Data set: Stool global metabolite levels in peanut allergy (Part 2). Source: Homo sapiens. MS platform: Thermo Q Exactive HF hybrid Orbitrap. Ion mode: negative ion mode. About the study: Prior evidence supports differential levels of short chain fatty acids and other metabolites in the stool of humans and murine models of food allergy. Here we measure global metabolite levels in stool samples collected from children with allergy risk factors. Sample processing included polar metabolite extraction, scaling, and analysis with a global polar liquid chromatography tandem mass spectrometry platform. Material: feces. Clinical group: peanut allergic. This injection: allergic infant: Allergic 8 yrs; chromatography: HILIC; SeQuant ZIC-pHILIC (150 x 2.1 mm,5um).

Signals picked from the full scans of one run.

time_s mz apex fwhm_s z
101 146.9651 6.6e5 135 -
118 166.9568 3.0e5 132 -
132 188.9388 4.7e5 127 -
142 94.9795 1.6e6 154 -
142 100.9845 1.1e6 145 -
142 166.0536 5.5e5 130 -
144 219.1752 1.3e6 148 1
146 93.0335 4.0e5 150 -
159 278.2254 1.7e6 16 2
160 465.3042 4.5e6 13 1
162 425.3637 4.0e6 14 1
162 423.3478 1.8e6 14 1
162 439.3790 1.3e6 12 1
162 411.3477 1.1e6 14 1
162 453.3947 1.1e6 14 1
162 287.2300 7.3e5 14 2
162 588.4670 7.2e5 15 1
162 467.3200 6.9e5 12 1
162 574.4513 5.9e5 20 1
162 655.5299 5.2e5 14 1
162 437.3631 3.3e5 14 -
162 629.5146 3.1e5 9 -
164 286.2222 1.6e6 16 2
164 397.3321 1.2e6 16 1
164 414.3376 8.5e5 18 1
164 451.3791 7.3e5 14 1
164 653.5149 6.7e5 12 1
164 394.3323 6.3e5 16 -
164 557.4568 5.5e5 14 1
164 400.3215 5.5e5 9 1
164 283.1799 3.8e5 20 -
164 381.3369 3.7e5 9 -
164 467.4105 3.4e5 12 -
164 484.3432 3.4e5 16 -
166 309.2798 4.2e6 17 1
166 311.2955 1.2e6 16 1
166 296.2358 4.8e5 15 -
166 368.3167 4.6e5 15 -
166 573.4521 3.6e5 14 -
166 299.1491 2.9e5 19 -
